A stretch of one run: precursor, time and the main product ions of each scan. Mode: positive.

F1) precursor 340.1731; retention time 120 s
strong (>30%): 110.053 147.060 155.076 244.118 266.115 288.100 305.128 323.140
medium (5-30%): 86.041 86.078 102.036 115.069 120.063 127.070 129.088 130.032 132.064 143.067 158.078 175.107 227.091 248.103 249.088 260.106 260.128 287.119 299.162 324.139

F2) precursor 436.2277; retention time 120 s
strong (>30%): 146.045 188.059
medium (5-30%): 84.061 86.075 102.040 110.053 116.054 120.062 127.068 130.035 143.068 155.073 156.016 159.072 170.050 171.064 175.106 187.091 187.131 189.060 197.084 205.087 229.145 239.140 327.208 340.197 385.251 415.124

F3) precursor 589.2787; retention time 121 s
strong (>30%): 187.095 202.070 285.111 303.121
medium (5-30%): 185.043 188.092 198.073 203.066 257.113 259.096 268.084 286.103 304.127 356.183 384.182 402.195
weak (<5%): 115.032 174.072 226.110 251.055 258.101 267.102 275.129 357.171 358.170 366.179 374.191 385.167

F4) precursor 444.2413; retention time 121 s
strong (>30%): 86.077 147.062 173.116 230.103 244.118
medium (5-30%): 84.024 84.062 129.093 130.032 133.044 174.113 185.155 213.077 227.092 231.106 245.122
weak (<5%): 86.040 101.056 116.054 136.056 148.060 165.052 170.051 201.110 214.080 226.106 228.096 386.208

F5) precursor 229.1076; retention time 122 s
strong (>30%): 84.025 86.076 116.053
medium (5-30%): 84.061 118.070 183.099
weak (<5%): 82.040 84.916 85.025 91.040 95.043 95.992 105.916 113.088 117.054 118.935 119.956 131.091 138.075 141.086 157.099 157.995 160.079 164.074 169.001 181.084 195.102 198.022

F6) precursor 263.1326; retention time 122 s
strong (>30%): 86.077
medium (5-30%): 84.025 84.061 87.079 104.034 110.053 111.038 120.064 129.086 130.035 130.068 139.034 146.042 150.040 151.030 157.120 167.066 174.132 186.072 188.057 195.063 244.154
weak (<5%): 82.032 87.024 93.050 108.063 176.058 245.152

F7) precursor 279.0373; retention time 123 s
strong (>30%): 112.004 120.064 130.017 158.013 166.072
medium (5-30%): 84.061 84.941 86.075 87.035 88.001 91.035 100.003 103.035 107.031 117.981 121.068 131.027 146.013 172.064 175.080 177.087 200.056
weak (<5%): 88.018 102.039 144.067 154.046 160.008 175.106

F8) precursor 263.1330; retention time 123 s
strong (>30%): 86.077
medium (5-30%): 84.025 84.061 87.082 104.033 110.052 129.090 130.034 136.063 157.119 167.068 168.070 170.048 195.064 244.157
weak (<5%): 107.032 122.044 125.075 126.034 128.055 130.090 133.072 147.100 150.037 157.093 169.072 188.058 191.102

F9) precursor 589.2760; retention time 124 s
strong (>30%): 187.095 202.071 285.110 303.124
medium (5-30%): 115.033 155.104 171.060 174.070 185.044 188.095 203.071 240.088 244.119 257.110 258.096 259.088 268.085 275.122 286.094 304.110 356.180 357.172 358.169 374.197 384.182 385.174 402.200 403.177

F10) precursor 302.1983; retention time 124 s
strong (>30%): 84.061 86.078 129.086 183.101
medium (5-30%): 86.042 100.057 110.053 114.051 115.071 117.060 124.066 127.067 128.052 143.065 154.049 171.062 173.117 195.071 197.092 217.138 228.085 233.138 244.151 245.122 253.158 254.146 258.080 270.901

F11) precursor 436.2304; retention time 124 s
strong (>30%): 110.055 120.064 127.073 146.045 188.058
medium (5-30%): 82.047 84.062 86.078 112.068 116.052 130.048 136.054 147.046 159.080 171.061 173.077 187.135 189.062 205.083 211.084 248.102 253.113 259.135 284.126 323.141 352.187 358.179 394.128

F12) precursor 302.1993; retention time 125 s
strong (>30%): 86.078
medium (5-30%): 84.025 84.061 86.039 87.080 101.058 104.035 105.049 110.054 113.052 120.064 125.054 127.068 129.085 130.032 145.080 147.062 156.886 183.096 184.109 189.102 196.086 197.095 199.165 205.035 236.873 239.135 245.119

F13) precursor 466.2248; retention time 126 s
strong (>30%): 110.055 241.105 338.160 421.199 466.222
medium (5-30%): 84.026 84.060 86.074 115.069 120.064 127.073 130.034 143.067 150.078 173.114 197.095 203.089 209.091 210.078 214.112 233.117 237.111 248.136 279.130 327.125 375.226 391.191 422.200

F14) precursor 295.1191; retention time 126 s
strong (>30%): 120.064
medium (5-30%): 84.026 84.061 100.003 102.036 110.055 121.067 129.087 166.071 186.080 231.100
weak (<5%): 82.033 107.032 114.050 127.990 129.120 147.032 152.038 163.069 167.074 173.007 173.117 176.067 193.117 213.048 214.983 216.875 285.113

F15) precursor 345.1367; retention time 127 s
strong (>30%): 110.054 130.047 136.059 157.085 284.129
medium (5-30%): 83.038 84.025 84.060 86.076 107.032 116.052 119.031 125.056 129.086 142.106 147.061 155.068 156.065 169.048 173.113 176.113 183.097 185.042 205.089 264.091 285.130 309.128 343.185

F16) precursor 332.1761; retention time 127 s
strong (>30%): 84.060 86.076 102.036 132.084 173.079 201.073 217.107
medium (5-30%): 84.025 104.032 116.054 127.069 136.059 142.069 156.065 159.075 166.091 175.096 180.090 186.057 187.092 197.111 215.122 217.070 233.140 243.126 270.060 284.131 297.149

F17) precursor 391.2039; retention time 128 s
strong (>30%): 86.041 86.076 120.064 164.093 230.128 309.172
medium (5-30%): 84.025 84.061 96.025 102.038 110.053 114.072 129.084 150.075 168.087 172.083 177.089 189.074 194.106 196.119 212.117 231.127 263.166 307.156 339.187 355.183 357.195 375.205

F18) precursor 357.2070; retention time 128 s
strong (>30%): 129.087 155.067
medium (5-30%): 75.035 84.060 86.039 86.078 91.032 110.052 120.066 127.067 136.065 143.103 145.058 156.068 169.081 171.099 183.139 184.068 195.068 209.083 232.074 240.157 263.105 268.160 279.060 306.977 315.004 333.155

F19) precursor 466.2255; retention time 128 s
strong (>30%): 466.224
medium (5-30%): 86.039 128.056 129.087 136.058 140.054 162.078 163.098 171.063 189.073 229.146 230.129 242.102 244.119 245.103 247.118 261.110 262.123 272.070 303.036 308.070 366.158 380.227 384.195 391.186 404.209 438.246 449.198

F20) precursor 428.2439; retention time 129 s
strong (>30%): 114.048 129.085 244.120
medium (5-30%): 84.061 98.042 101.052 130.035 134.994 136.061 147.061 156.063 175.106 187.099 188.093 189.078 199.100 226.109 227.089 229.109 229.144 245.119 255.126 263.140 315.122 345.139 360.126 395.200 428.246

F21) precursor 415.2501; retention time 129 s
strong (>30%): 86.077 110.051 129.085 203.092
medium (5-30%): 84.025 86.040 115.072 119.032 121.051 127.070 130.043 136.059 167.069 169.116 171.102 183.100 183.135 185.082 191.998 210.088 211.096 229.105 229.124 251.150 256.121 257.155 258.716 287.154

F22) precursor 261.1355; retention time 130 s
strong (>30%): 86.077
medium (5-30%): 84.025 84.060 86.039 104.036 110.052 114.033 120.064 129.085 130.032 130.048 130.069 132.064 133.019 150.042 159.075 195.060 198.101 211.103 213.077
weak (<5%): 132.085 143.103 157.052 157.119 167.069 170.043 226.144 244.155

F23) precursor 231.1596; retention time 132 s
strong (>30%): 86.077 116.053
medium (5-30%): 84.025 84.061 87.079 117.059 132.088
weak (<5%): 84.939 87.919 98.041 105.055 107.031 110.053 111.036 118.071 123.039 135.038 138.061 140.093 144.030 145.022 170.045 170.854 171.107 183.099 185.060 211.930 225.014

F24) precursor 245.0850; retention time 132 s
strong (>30%): 197.079
medium (5-30%): 84.061 86.040 86.079 114.049 120.063 130.070 141.050 142.016 142.048 169.083 184.015 198.081
weak (<5%): 77.016 82.045 98.075 99.036 110.051 115.052 131.071 137.970 139.058 144.014 163.054 172.091 182.116 185.057 196.101

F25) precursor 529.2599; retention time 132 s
strong (>30%): 127.069 155.068 187.055 187.095 188.098 244.124 331.151
medium (5-30%): 110.053 112.073 115.069 116.048 136.058 147.061 171.062 178.120 182.115 188.067 212.092 215.033 223.141 270.100 277.109 286.130 309.087 367.169 373.668 438.123 527.287

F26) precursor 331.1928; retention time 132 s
strong (>30%): 84.024 84.061 86.039 86.077 102.036 120.064 129.086 132.087 136.060 152.058 155.064 169.081 173.077 199.165 259.081
medium (5-30%): 112.103 116.052 130.070 175.104 188.054 197.123 201.988 206.088 214.110 216.110 217.105 243.123 281.046

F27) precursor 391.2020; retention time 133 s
strong (>30%): 230.127
medium (5-30%): 84.026 86.042 86.076 102.037 116.054 120.061 129.087 164.094 167.065 172.089 189.073 194.106 196.120 212.114 231.134 242.097 307.159 308.161 309.173 355.179 357.193
weak (<5%): 110.051 184.083 213.126 248.145 336.150 375.215

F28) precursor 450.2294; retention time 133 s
strong (>30%): 86.040 112.070 129.089 143.064 171.062 322.164 323.166 405.209 450.230
medium (5-30%): 84.026 102.037 110.052 120.064 156.068 169.042 177.085 183.063 184.055 186.110 189.076 197.093 205.087 212.094 230.075 346.111 364.179 431.271 433.198

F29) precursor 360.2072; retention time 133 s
strong (>30%): 84.060 86.077 129.086 203.092
medium (5-30%): 87.081 103.043 110.051 120.065 130.034 140.055 150.041 155.067 156.071 159.057 173.120 175.104 196.964 197.115 200.012 215.126 226.100 231.114 238.116 247.116 255.150 269.113 325.665 355.151

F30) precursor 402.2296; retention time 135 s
strong (>30%): 84.061 86.076 110.054 129.087 133.045 171.098
medium (5-30%): 84.025 86.039 87.080 102.036 115.069 127.065 128.058 130.089 143.103 147.060 152.068 155.065 158.081 170.085 171.061 183.137 212.086 213.093 214.115 226.109 268.132 310.049

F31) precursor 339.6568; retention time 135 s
strong (>30%): 86.040 110.053 120.064 177.089
medium (5-30%): 84.025 84.061 86.075 87.042 112.068 115.069 116.055 121.065 129.086 136.059 143.064 143.102 155.077 159.061 171.060 175.105 178.092 227.093 244.156 248.103 266.115 289.086 305.130 323.140

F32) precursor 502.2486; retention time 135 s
strong (>30%): 84.062 86.078 171.065 187.094 256.157
medium (5-30%): 84.025 86.040 120.064 129.046 129.086 130.032 143.069 143.102 155.069 157.079 187.055 189.075 198.119 199.058 203.091 223.061 225.072 227.090 284.154 285.154 299.145 373.202 468.197

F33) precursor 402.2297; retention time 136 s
strong (>30%): 86.076 129.085 133.044 171.099
medium (5-30%): 84.025 84.060 86.040 87.037 102.037 110.053 116.018 120.065 127.069 143.065 143.100 145.053 155.068 156.061 157.082 158.077 171.063 187.092 215.089 232.120 268.124 289.143 301.140 400.237

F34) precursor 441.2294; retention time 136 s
strong (>30%): 169.119 227.091 244.118 416.219
medium (5-30%): 84.024 86.040 86.077 112.070 116.052 129.085 130.034 136.056 147.061 167.081 170.120 171.061 173.112 175.104 197.117 201.111 245.120 303.168 326.161 441.226
weak (<5%): 143.066 229.104 298.167 327.171

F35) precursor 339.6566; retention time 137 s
strong (>30%): 120.064 177.088
medium (5-30%): 84.061 86.040 86.076 102.038 110.053 115.068 116.055 121.068 129.087 136.063 143.065 158.078 171.063 175.106 187.060 244.116 244.154 304.155 326.136
weak (<5%): 84.024 130.034 147.062 176.107 178.090 269.111 300.111

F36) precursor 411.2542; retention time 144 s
strong (>30%): 213.111
medium (5-30%): 84.061 86.076 110.053 116.053 129.085 171.135 214.114 244.119
weak (<5%): 84.024 86.040 102.036 112.071 115.070 117.055 120.064 121.065 127.070 136.059 143.064 143.102 147.061 155.067 169.117 199.133 201.111 215.121 227.096

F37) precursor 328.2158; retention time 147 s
strong (>30%): 86.077 116.054 185.152
medium (5-30%): 84.061 120.064 129.087 183.136 186.156 229.145
weak (<5%): 84.025 87.079 103.036 110.055 117.057 121.068 127.070 130.049 132.065 136.060 147.098 159.076 169.087 170.048 211.135 213.149 215.124 226.148 244.156

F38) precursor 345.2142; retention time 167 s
strong (>30%): 110.054 223.144 229.143 251.140
medium (5-30%): 86.077 111.056 116.053 138.051 166.047 178.120 183.136 206.117 224.148 230.148 234.114 252.145 330.186
weak (<5%): 83.041 87.078 117.056 169.093 179.118 211.133 214.118 233.131 261.121 279.137 319.206

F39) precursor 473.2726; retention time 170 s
strong (>30%): 217.121 229.144
medium (5-30%): 86.077 120.064 183.137 218.126 230.150 245.117
weak (<5%): 84.060 110.053 126.073 143.102 169.121 170.045 182.078 187.091 201.110 211.096 211.130 215.127 229.107 247.119 261.133 263.132 342.177 361.197 376.219 377.220

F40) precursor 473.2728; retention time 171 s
strong (>30%): 217.121 229.144
medium (5-30%): 86.077 120.064 183.135 218.126 230.147 245.118 263.131
weak (<5%): 84.061 86.041 102.037 110.051 129.047 136.061 153.082 155.067 159.077 185.152 200.122 201.108 202.115 211.132 219.134 229.110 260.087 342.174 376.214

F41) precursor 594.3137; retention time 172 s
strong (>30%): 245.103 583.324
medium (5-30%): 84.026 86.078 120.064 246.106 279.163 307.156 317.138 342.176 343.179 355.154 455.263 456.266 472.290 555.324 584.326
weak (<5%): 101.053 148.046 155.066 181.084 209.079 212.093 215.128 229.148 249.147 325.170 337.218

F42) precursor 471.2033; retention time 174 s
strong (>30%): 86.076 229.145
medium (5-30%): 84.025 110.051 116.053 120.064 129.050 141.087 153.051 157.085 167.073 171.062 183.137 184.095 185.074 189.074 201.113 211.132 217.071 217.123 230.149 245.122 256.119 263.128 309.132 364.112 382.125 448.663

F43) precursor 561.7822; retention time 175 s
strong (>30%): 136.060 217.122 235.133
medium (5-30%): 86.077 120.064 137.062 218.126 229.143 230.104 236.137 245.119 246.122 263.128 264.133 360.184 361.189 382.187 430.714 431.215 512.253
weak (<5%): 115.071 155.065 337.219 431.716 502.259 512.743 519.254 527.291

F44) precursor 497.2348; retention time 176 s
strong (>30%): 116.053 136.060 358.129
medium (5-30%): 84.025 86.078 87.036 101.053 120.065 137.061 185.042 226.071 230.066 233.117 243.096 247.093 261.110 261.148 279.125 323.094 328.125 341.104 359.126 390.174 443.156 460.178 461.187 488.179
weak (<5%): 276.124

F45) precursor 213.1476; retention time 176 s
strong (>30%): 114.074 140.128
medium (5-30%): 84.060 84.940 86.077 100.056 113.015 168.124 185.155
weak (<5%): 83.069 85.019 98.041 98.077 101.049 111.072 114.025 123.097 127.065 144.085 146.090 155.142 166.085 167.143 169.077 171.106 187.155 207.024 211.130

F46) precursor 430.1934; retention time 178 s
strong (>30%): 380.657 381.159 430.191
medium (5-30%): 84.025 86.076 247.114 270.125 287.159 296.157 310.154 316.135 317.136 330.133 371.159 407.189 423.195 424.195
weak (<5%): 129.087 143.104 188.060 213.147 245.121 297.035 309.127 332.156 365.670 372.653

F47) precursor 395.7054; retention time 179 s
strong (>30%): 86.076 120.064 136.060 217.119 229.144 233.117 245.120 261.115 302.143
medium (5-30%): 82.049 87.080 104.035 106.048 110.056 155.067 234.168 252.131 262.115 267.066 273.112 281.029 287.095 292.124 318.137 343.169 358.109 371.199 393.217

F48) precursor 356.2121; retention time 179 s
strong (>30%): 86.076 132.065 172.098 197.117
medium (5-30%): 84.059 99.027 118.060 120.061 129.048 130.053 144.064 164.054 177.095 182.087 204.139 209.087 236.093 240.091 241.072 246.063 252.133 255.787 283.048 291.844 297.128 318.108 320.670 321.132

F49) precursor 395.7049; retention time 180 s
strong (>30%): 86.077 120.064 136.060 155.066 217.122 229.145 233.117 245.120 261.114 302.144
medium (5-30%): 111.058 121.067 132.067 141.083 147.032 183.136 186.123 226.104 233.155 246.115 246.177 255.090 262.117 269.038 273.117 318.140 335.182 390.178

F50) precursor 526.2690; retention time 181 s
strong (>30%): 229.144
medium (5-30%): 86.077 120.065 127.071 155.068 171.135 216.114 217.122 230.150 245.116 313.152 315.163 341.141 343.159 353.143 361.171 371.156 371.197 376.682 377.178 379.182 383.223 389.167 399.193 425.205 425.701 426.214 474.741

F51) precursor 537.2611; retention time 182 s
strong (>30%): 86.077 120.064 215.124 216.114 227.088 229.149 313.146 343.159 361.171 495.241 495.738 510.246
medium (5-30%): 132.085 136.059 150.079 182.104 199.167 208.110 215.100 243.082 247.114 262.097 284.099 315.166 383.223 393.199 511.245 519.244

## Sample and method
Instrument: maXis
Study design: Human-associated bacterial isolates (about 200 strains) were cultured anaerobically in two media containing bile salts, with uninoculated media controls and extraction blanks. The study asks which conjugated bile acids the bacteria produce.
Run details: strain: Prevotella histicola F0411; run type: medium control; medium: reinforced clostridial medium with bile salts; time: 72 h anaerobic incubation; extract: methanol; method: polar C18 reverse phase, positive ESI, maXis Q-ToF
Project: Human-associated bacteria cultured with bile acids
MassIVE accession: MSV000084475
